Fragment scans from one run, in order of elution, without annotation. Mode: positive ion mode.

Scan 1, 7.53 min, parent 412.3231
x=92.057 y=73
x=93.068 y=66
x=140.039 y=79
x=264.979 y=62
x=295.202 y=62
x=297.139 y=68
x=300.192 y=104
x=301.199 y=92
x=320.261 y=178
x=412.320 y=999

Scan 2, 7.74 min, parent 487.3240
x=133.090 y=32
x=135.119 y=24
x=137.018 y=40
x=156.041 y=33
x=167.009 y=21
x=184.073 y=20
x=236.092 y=21
x=313.135 y=22
x=428.809 y=22
x=487.325 y=999

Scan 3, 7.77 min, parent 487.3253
x=165.090 y=27
x=171.140 y=25
x=196.136 y=26
x=226.009 y=26
x=243.150 y=36
x=255.109 y=28
x=324.147 y=41
x=365.144 y=35
x=383.152 y=23
x=487.324 y=999

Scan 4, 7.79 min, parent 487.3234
x=84.047 y=50
x=144.983 y=53
x=161.068 y=54
x=170.090 y=53
x=209.085 y=47
x=236.076 y=62
x=285.103 y=50
x=300.298 y=49
x=447.076 y=49
x=487.326 y=999

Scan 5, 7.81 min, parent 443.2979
x=111.082 y=27
x=147.077 y=23
x=163.116 y=24
x=192.954 y=24
x=195.117 y=22
x=207.030 y=27
x=311.300 y=30
x=350.136 y=24
x=435.107 y=25
x=443.298 y=999

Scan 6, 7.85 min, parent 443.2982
x=121.101 y=27
x=129.101 y=26
x=150.061 y=21
x=152.968 y=26
x=153.134 y=23
x=168.028 y=24
x=215.126 y=21
x=311.299 y=39
x=429.829 y=22
x=443.296 y=999

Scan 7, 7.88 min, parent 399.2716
x=110.072 y=35
x=113.063 y=36
x=136.933 y=36
x=141.054 y=26
x=153.095 y=26
x=181.996 y=28
x=184.077 y=34
x=215.826 y=47
x=283.265 y=46
x=399.272 y=999

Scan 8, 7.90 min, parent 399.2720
x=86.098 y=19
x=109.075 y=24
x=127.031 y=21
x=136.931 y=40
x=191.017 y=20
x=276.053 y=20
x=283.261 y=20
x=311.318 y=20
x=312.301 y=20
x=399.271 y=999

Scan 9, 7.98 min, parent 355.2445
x=61.015 y=78
x=83.088 y=58
x=101.071 y=54
x=125.098 y=53
x=153.130 y=53
x=183.106 y=51
x=186.222 y=53
x=198.977 y=51
x=205.104 y=58
x=355.246 y=999

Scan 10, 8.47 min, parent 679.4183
x=95.086 y=34
x=115.088 y=34
x=184.072 y=320
x=185.076 y=53
x=186.077 y=32
x=208.109 y=36
x=292.302 y=37
x=428.269 y=34
x=677.415 y=47
x=679.419 y=999

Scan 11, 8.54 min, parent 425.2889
x=99.044 y=73
x=111.085 y=101
x=149.023 y=101
x=184.079 y=73
x=189.015 y=140
x=225.146 y=73
x=344.221 y=127
x=365.105 y=107
x=367.285 y=76
x=425.288 y=999

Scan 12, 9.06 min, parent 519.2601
x=165.084 y=76
x=179.064 y=49
x=181.162 y=49
x=183.100 y=46
x=192.956 y=53
x=260.170 y=58
x=269.138 y=48
x=342.022 y=47
x=481.198 y=152
x=519.262 y=999

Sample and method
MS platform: impact
Setting: static 24-well plate, 37 C
Run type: medium control
Medium: LB
Time: 72 h
Title: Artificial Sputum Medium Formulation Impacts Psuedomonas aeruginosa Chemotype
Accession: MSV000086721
